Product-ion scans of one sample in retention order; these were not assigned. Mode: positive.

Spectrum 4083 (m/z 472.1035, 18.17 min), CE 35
251.077	46
252.086	20
253.027	63
305.977	11
341.059	17
342.011	30
342.972	100
380.065	43
381.080	31
382.065	96

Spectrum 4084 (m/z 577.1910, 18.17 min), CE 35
181.149	9
269.116	25
325.923	4
397.103	4
429.039	92
430.097	21
446.891	13
483.146	7
558.048	100
559.030	31

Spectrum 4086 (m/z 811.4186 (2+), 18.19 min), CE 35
665.841	8
666.637	9
680.127	47
681.110	8
722.625	11
736.616	100
737.550	15
788.153	21
1164.498	15
1165.517	10

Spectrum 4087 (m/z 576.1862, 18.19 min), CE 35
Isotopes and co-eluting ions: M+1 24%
181.192	10
269.077	24
325.966	4
379.156	4
397.119	6
429.029	96
447.020	10
483.128	6
558.025	100

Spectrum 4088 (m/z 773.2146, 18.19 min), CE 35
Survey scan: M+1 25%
287.137	31
305.797	11
449.164	81
610.954	100
654.148	10
737.713	14
739.134	11
749.047	12
755.230	76
758.174	22

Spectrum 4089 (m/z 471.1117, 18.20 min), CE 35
177.032	9
251.028	58
252.067	47
306.059	11
307.115	12
340.289	10
341.027	55
341.929	66
380.087	42
381.158	100

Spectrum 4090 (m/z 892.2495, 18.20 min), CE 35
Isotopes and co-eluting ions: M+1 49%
729.355	39
730.133	60
745.393	33
802.612	66
817.213	100
818.707	47
848.954	34
849.704	78
874.123	49
874.783	46

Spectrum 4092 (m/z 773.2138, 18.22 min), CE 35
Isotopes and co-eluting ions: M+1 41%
287.204	50
449.198	79
610.840	100
726.845	8
728.966	11
732.437	18
734.404	13
744.037	10
751.760	34
755.359	59

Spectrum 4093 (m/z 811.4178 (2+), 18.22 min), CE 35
666.086	11
679.869	27
680.613	26
722.666	14
736.623	100
737.514	15
788.184	15
1164.562	15
1165.537	8
1221.587	7

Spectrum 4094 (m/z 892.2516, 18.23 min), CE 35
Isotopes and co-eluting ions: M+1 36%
565.996	20
697.006	22
729.491	36
730.185	59
802.556	41
803.319	55
817.580	100
818.448	24
873.724	39
874.815	22

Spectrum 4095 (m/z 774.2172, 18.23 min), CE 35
287.132	11
450.298	16
611.120	10
612.119	9
732.608	24
751.886	17
755.565	100
756.449	10
758.574	7
762.058	11

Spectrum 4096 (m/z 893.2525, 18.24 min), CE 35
477.183	33
504.138	33
535.151	38
632.769	32
659.490	23
666.376	23
762.117	100
869.907	33
875.112	26
876.339	25

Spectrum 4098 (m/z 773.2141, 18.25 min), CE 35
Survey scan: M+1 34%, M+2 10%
287.111	31
449.145	62
611.062	51
734.294	9
737.884	13
739.136	10
750.273	7
751.990	11
755.357	100
757.524	8

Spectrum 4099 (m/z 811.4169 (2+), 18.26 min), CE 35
666.080	15
680.097	48
681.024	9
722.330	8
723.151	10
736.609	100
737.602	17
788.164	20
1164.540	16
1165.507	10

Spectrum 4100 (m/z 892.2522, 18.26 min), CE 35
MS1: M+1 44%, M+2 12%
730.113	95
760.496	68
769.545	42
778.650	68
802.378	96
803.039	73
809.587	42
810.991	49
817.611	89
874.145	100

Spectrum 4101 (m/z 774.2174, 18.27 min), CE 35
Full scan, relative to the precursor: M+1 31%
287.135	8
288.019	6
449.266	7
450.280	9
610.834	6
611.959	6
732.514	11
737.987	7
755.442	100
756.156	44

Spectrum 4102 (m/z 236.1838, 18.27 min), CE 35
151.069	7
166.168	100
221.183	3

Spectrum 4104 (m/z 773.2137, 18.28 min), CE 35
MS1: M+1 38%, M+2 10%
287.131	24
449.168	31
593.178	3
610.862	23
732.442	6
734.215	4
748.109	3
751.625	9
755.251	100
756.058	3

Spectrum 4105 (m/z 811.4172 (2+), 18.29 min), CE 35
680.089	86
681.114	15
722.628	22
736.344	100
736.955	76
737.555	28
788.177	32
1065.513	12
1164.525	26
1165.534	16

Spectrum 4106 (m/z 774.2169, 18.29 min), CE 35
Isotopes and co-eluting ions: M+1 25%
450.138	3
611.017	3
611.983	4
732.700	10
737.934	8
742.538	2
751.783	13
752.652	3
755.546	100
756.378	9

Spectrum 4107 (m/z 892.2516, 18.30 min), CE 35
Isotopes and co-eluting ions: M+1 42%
282.283	33
411.179	36
609.008	24
712.128	31
730.182	30
760.318	70
802.941	100
817.369	81
869.987	29
873.692	31

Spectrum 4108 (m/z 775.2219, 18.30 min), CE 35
448.892	30
449.911	66
451.141	44
553.602	42
611.688	31
613.164	80
701.807	35
739.060	35
756.476	100
757.520	61

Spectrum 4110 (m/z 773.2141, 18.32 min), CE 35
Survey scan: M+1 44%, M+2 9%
287.142	7
449.045	10
611.030	8
732.213	5
734.468	3
737.882	9
746.152	3
751.773	15
755.275	100
757.274	3

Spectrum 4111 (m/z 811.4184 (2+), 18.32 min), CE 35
666.097	13
680.058	49
722.695	12
736.596	100
737.393	14
788.113	19
793.279	8
1065.500	8
1164.536	14
1165.554	8

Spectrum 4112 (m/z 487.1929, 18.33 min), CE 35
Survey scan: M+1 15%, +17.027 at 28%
307.136	4
325.137	100
380.989	3
406.163	2
423.022	3
440.931	17
455.978	2
469.020	4
471.955	5
472.967	3

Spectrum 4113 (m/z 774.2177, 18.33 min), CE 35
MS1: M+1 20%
732.525	12
734.385	3
738.066	8
751.868	15
752.660	2
755.709	100

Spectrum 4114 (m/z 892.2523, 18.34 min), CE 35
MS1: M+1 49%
739.897	43
761.187	82
802.439	81
803.585	50
808.253	69
817.344	84
817.984	100
863.504	44
874.931	35
877.601	51

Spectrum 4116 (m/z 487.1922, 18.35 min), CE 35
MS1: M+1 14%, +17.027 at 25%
263.177	2
307.183	5
325.116	100
441.060	7
458.892	2
468.968	8
470.980	3
471.929	5

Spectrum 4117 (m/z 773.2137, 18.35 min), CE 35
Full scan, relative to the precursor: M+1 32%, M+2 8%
287.164	4
449.166	4
611.080	8
731.993	4
732.612	9
734.391	6
749.613	5
751.262	4
751.864	10
755.341	100

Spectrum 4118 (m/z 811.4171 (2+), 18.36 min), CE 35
666.128	11
679.884	28
680.520	24
722.946	7
736.576	100
737.474	15
787.869	10
788.586	9
1164.531	16
1165.542	8

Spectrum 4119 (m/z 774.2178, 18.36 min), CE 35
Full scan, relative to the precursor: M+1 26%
611.771	2
727.210	2
732.353	4
737.772	2
738.450	2
750.204	3
751.964	17
755.613	100

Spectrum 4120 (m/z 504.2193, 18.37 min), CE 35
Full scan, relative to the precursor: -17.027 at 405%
261.004	19
332.100	100
341.965	27
357.279	17
383.936	21
458.035	17
459.509	18
468.099	20
485.655	28
486.280	70

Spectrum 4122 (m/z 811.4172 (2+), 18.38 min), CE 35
666.644	8
680.117	49
680.993	10
736.572	100
737.564	20
788.120	18
793.543	8
1065.545	8
1164.545	18
1165.540	10

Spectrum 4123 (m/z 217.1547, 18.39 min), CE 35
71.169	2
88.130	34
171.185	9
200.102	100

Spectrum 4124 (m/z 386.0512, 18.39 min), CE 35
209.048	9
240.046	8
256.988	100
311.070	13
350.050	11
353.061	11
354.942	7
367.744	9
370.329	5
370.991	12

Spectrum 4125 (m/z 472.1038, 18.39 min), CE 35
177.020	13
251.089	48
253.068	54
306.165	14
340.931	13
342.142	26
342.942	100
380.064	48
381.262	23
382.108	75

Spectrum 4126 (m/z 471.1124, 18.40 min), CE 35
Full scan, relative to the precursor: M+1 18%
177.070	11
251.046	61
252.155	52
306.022	20
307.101	15
340.939	60
341.970	91
380.072	42
381.021	100
396.072	7

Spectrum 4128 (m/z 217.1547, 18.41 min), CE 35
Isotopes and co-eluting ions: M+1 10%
88.098	33
171.219	8
200.133	100

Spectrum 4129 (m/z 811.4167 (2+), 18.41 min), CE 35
666.062	11
680.085	46
722.336	7
723.090	8
736.568	100
737.520	20
788.148	19
793.302	9
1164.537	16
1165.634	9

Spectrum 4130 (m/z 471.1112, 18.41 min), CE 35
177.001	13
178.133	6
251.046	53
252.109	45
306.150	13
307.013	15
340.857	52
342.036	77
380.102	32
381.084	100

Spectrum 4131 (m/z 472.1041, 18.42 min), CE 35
251.086	46
252.085	13
253.056	62
306.140	16
340.978	15
342.141	29
343.044	100
380.125	56
381.294	25
382.086	85

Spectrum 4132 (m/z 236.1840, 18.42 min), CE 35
86.083	100
87.075	53
150.989	5
166.143	62

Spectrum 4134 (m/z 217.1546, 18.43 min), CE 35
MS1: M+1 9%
71.135	2
88.094	36
171.123	9
200.104	100

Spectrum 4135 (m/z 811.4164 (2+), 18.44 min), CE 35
666.552	16
679.828	42
680.558	44
722.619	17
736.344	100
737.068	84
788.148	31
1065.455	12
1164.537	25
1165.565	16

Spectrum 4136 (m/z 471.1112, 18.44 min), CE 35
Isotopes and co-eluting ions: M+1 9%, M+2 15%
177.028	12
178.016	5
251.005	46
252.044	47
306.066	15
307.139	13
340.908	54
341.993	67
380.087	35
381.086	100

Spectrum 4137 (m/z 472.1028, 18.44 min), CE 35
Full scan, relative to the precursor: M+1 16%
251.049	55
252.072	23
253.034	58
306.061	17
340.949	23
341.960	38
343.028	99
380.069	52
381.105	37
382.035	100

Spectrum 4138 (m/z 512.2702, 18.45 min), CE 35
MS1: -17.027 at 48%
332.319	13
349.302	23
350.187	13
397.175	21
408.924	14
452.969	37
470.862	100
475.688	31
493.262	14
494.008	58

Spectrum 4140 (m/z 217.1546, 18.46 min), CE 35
171.211	8
200.133	100

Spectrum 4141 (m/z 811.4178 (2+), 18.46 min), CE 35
666.078	12
679.825	27
680.580	31
722.653	15
736.593	100
737.574	23
787.829	10
788.450	10
1164.511	14
1165.546	9

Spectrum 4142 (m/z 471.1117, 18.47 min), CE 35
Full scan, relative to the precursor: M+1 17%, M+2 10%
177.095	13
178.123	6
251.054	57
252.142	46
306.050	19
307.054	15
340.946	51
342.040	72
380.031	46
381.051	100

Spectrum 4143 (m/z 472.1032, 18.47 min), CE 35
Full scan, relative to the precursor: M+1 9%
251.084	49
252.127	19
253.039	57
306.005	19
340.902	20
341.918	38
342.915	100
380.120	49
381.257	43
382.091	90

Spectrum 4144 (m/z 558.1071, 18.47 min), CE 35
321.053	60
339.069	75
393.096	12
428.979	100
462.199	32
468.086	43
469.101	21
471.484	36
483.078	23
539.977	8

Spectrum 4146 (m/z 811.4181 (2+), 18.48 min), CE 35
665.764	8
680.071	46
681.068	7
722.636	12
736.564	100
737.483	19
788.199	21
1065.510	7
1164.550	19
1165.556	10

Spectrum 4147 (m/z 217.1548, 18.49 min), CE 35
88.186	35
171.170	10
200.134	100

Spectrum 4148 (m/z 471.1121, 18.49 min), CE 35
177.100	10
178.134	6
251.088	50
252.044	47
306.037	14
306.977	16
340.825	44
341.986	78
380.257	36
381.184	100

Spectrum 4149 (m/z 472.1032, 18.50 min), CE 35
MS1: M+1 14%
177.120	12
251.095	38
253.043	53
305.988	17
340.926	11
341.916	14
342.913	100
380.096	38
381.285	19
382.117	77

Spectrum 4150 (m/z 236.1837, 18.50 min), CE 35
86.095	100
87.096	55
151.161	5
166.167	57

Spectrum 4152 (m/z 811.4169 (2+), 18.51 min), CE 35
666.072	13
680.088	46
681.033	11
723.037	9
736.573	100
737.596	17
788.079	17
1065.580	7
1164.548	18
1165.543	9

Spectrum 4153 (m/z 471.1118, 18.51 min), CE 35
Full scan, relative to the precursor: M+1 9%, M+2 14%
177.000	14
178.000	6
251.031	69
252.075	46
306.040	24
307.022	16
340.928	76
341.935	76
380.050	60
381.053	100

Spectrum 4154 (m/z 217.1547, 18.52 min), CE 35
88.097	32
171.211	9
200.115	100

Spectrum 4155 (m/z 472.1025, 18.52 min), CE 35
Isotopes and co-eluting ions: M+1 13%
251.088	38
252.215	15
253.195	54
306.039	21
308.053	14
342.164	20
343.056	100
380.020	38
381.139	18
382.174	78

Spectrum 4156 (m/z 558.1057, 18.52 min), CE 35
321.004	86
339.062	57
380.061	10
393.076	13
428.964	100
462.190	34
468.053	53
469.038	25
471.429	34
483.064	30

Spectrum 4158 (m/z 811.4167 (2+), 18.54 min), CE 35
665.969	11
680.072	49
681.022	11
722.657	13
736.584	100
737.467	21
788.119	20
793.199	9
1164.526	16
1165.556	9

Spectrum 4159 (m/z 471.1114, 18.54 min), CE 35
177.046	13
251.068	45
252.115	46
306.080	12
307.024	25
340.900	45
341.980	86
380.017	26
381.052	100
453.108	7

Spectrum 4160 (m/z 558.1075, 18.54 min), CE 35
321.089	100
339.013	63
393.043	18
428.948	90
456.285	12
462.222	48
468.038	54
469.043	27
483.111	27
503.202	12

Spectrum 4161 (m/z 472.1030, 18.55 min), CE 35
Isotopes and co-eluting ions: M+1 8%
251.064	40
252.096	15
253.056	52
306.074	20
340.967	13
342.141	22
342.982	100
380.005	31
381.091	16
382.051	79

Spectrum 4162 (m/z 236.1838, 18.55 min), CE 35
86.105	100
151.111	5
166.100	58
221.169	2

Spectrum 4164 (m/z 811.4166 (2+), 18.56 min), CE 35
666.054	11
680.089	47
680.863	8
722.664	15
736.567	100
737.606	21
788.115	13
1065.472	7
1164.553	14
1165.526	9

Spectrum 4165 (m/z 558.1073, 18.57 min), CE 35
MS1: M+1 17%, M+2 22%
321.055	100
339.017	56
393.078	17
428.924	95
462.244	61
468.042	55
468.987	31
471.528	49
483.085	26
546.636	15

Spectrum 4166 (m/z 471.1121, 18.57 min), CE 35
177.109	16
178.153	8
251.058	56
252.120	56
306.141	16
307.073	23
341.082	55
341.955	100
380.077	31
381.087	95

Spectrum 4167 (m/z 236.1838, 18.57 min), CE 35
86.094	100
151.125	5
166.069	61

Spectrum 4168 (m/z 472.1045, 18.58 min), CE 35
177.108	16
251.108	39
253.127	61
305.990	17
308.093	11
342.170	17
343.048	100
380.024	36
381.289	17
382.117	71

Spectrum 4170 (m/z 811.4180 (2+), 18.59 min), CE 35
666.537	11
680.088	70
681.016	17
722.364	12
736.283	72
737.028	100
788.159	28
1065.494	11
1164.566	25
1165.530	14

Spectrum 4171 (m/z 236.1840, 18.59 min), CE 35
151.020	8
166.113	100
221.129	2

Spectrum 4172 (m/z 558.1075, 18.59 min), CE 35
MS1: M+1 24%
321.130	88
339.022	60
393.044	17
428.996	100
462.192	47
468.014	58
469.049	27
471.495	68
483.122	23
546.734	13

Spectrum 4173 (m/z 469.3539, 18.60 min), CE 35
251.209	26
306.908	18
341.082	31
380.143	47
394.014	17
422.893	22
428.110	16
433.071	24
451.119	100
459.755	15

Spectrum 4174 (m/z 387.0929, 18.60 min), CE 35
338.986	10
340.029	13
350.986	72
353.979	74
355.236	11
355.907	45
368.278	11
368.893	62
370.992	18
371.943	100

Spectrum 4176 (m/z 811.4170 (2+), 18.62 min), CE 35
666.191	15
679.811	25
680.513	31
723.181	8
736.595	100
737.521	22
788.113	21
793.376	9
1164.540	15
1165.521	10

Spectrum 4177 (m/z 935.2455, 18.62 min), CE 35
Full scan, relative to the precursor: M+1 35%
529.445	22
593.144	26
611.038	42
754.696	47
755.572	42
772.792	100
811.602	19
853.395	25
868.509	38
917.579	73

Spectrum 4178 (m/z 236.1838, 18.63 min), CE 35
86.107	100
151.067	7
166.114	61
221.160	2

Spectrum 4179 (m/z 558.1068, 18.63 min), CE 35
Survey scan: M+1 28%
321.119	62
339.053	76
429.004	91
462.152	86
468.067	57
469.045	38
471.526	100
483.094	27
503.201	19
546.421	23

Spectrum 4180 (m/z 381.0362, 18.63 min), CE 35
312.071	44
312.930	100
362.281	3
363.102	2
372.219	2

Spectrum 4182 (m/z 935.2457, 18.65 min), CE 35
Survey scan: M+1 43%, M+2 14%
286.999	26
449.073	44
485.186	16
515.292	28
589.749	18
610.896	67
669.995	16
755.103	25
772.925	100
916.066	35

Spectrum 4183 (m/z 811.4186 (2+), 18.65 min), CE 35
666.060	13
679.871	26
680.546	26
722.691	13
736.649	100
737.564	16
788.165	19
1164.560	14
1165.577	8
1221.581	8

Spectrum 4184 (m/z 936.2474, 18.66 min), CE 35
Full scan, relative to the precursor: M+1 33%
612.323	89
653.092	72
763.150	42
773.135	100
773.944	50
874.582	58
882.704	55
911.930	59
918.075	60
918.773	50

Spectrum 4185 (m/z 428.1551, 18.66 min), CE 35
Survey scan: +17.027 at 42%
176.193	41
229.271	36
266.239	99
312.126	100
392.138	35
410.060	46
411.150	35
412.052	91
413.106	41
419.329	51

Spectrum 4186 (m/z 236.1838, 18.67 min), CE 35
86.098	100
151.124	5
166.097	57

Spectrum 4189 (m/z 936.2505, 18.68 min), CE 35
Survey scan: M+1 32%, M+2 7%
450.085	47
506.438	84
509.253	39
594.151	64
715.727	100
716.460	32
775.234	32
804.334	58
826.299	32
917.977	53

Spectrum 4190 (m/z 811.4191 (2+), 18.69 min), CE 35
666.076	19
680.067	53
680.974	11
722.450	12
736.597	100
737.515	27
788.096	18
801.753	12
1164.570	19
1165.542	11

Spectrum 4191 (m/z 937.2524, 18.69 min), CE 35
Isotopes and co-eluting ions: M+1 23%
325.216	46
581.207	37
612.797	36
705.981	57
716.296	35
775.221	100
829.829	77
900.765	78
909.390	37
918.887	41

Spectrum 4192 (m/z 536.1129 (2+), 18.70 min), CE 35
281.127	49
287.149	78
288.171	54
322.014	58
374.020	60
421.351	37
503.164	33
518.183	100
519.303	68
625.843	34

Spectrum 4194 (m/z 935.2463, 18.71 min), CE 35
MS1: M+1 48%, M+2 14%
325.217	16
449.154	74
491.241	24
593.117	29
611.120	100
755.312	19
772.015	14
772.846	82
916.703	22
917.735	20

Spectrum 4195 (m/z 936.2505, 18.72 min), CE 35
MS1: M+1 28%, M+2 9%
288.217	31
300.135	29
448.951	54
621.612	46
715.364	25
774.291	100
815.898	36
821.586	23
851.139	79
858.857	56

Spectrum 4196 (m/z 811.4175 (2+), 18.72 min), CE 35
666.129	11
680.102	43
681.023	8
722.635	10
736.622	100
737.580	16
788.104	18
1164.579	16
1165.502	10
1221.589	8

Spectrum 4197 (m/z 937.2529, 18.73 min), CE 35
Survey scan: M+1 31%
401.005	46
531.068	45
581.096	42
583.001	39
642.080	77
716.320	60
717.178	41
717.797	33
774.787	71
918.720	100

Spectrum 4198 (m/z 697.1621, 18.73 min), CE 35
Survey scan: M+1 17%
287.116	100
329.195	6
449.075	54
517.089	6
534.949	16

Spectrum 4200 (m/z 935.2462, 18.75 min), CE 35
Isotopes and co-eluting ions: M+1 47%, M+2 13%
325.365	12
395.222	12
431.079	19
449.132	24
611.054	100
621.471	11
772.400	15
773.198	82
865.976	16
910.190	18

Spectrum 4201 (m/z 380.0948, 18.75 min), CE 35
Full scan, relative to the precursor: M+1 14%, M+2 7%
143.009	2
177.042	4
209.041	13
233.891	5
251.006	100
305.044	12
311.994	28
362.118	2

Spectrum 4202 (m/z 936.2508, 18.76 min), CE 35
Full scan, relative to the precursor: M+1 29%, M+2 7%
277.166	15
287.068	16
325.086	13
497.763	23
592.871	25
606.224	16
763.671	51
773.653	100
878.605	14
887.174	29

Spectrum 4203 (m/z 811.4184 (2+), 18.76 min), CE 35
666.113	14
680.085	43
680.986	11
736.612	100
737.573	19
788.172	17
793.510	8
1065.480	8
1164.552	16
1165.525	9

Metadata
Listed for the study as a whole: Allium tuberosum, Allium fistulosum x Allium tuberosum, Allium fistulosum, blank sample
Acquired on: LTQ-FT (Thermo Fisher Scientific)
This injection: organism: Allium fistulosum x Allium tuberosum; cultivar: Nakamidori; tissue: leaf
Title: Comaparaive metabolite analysis of three Allium species
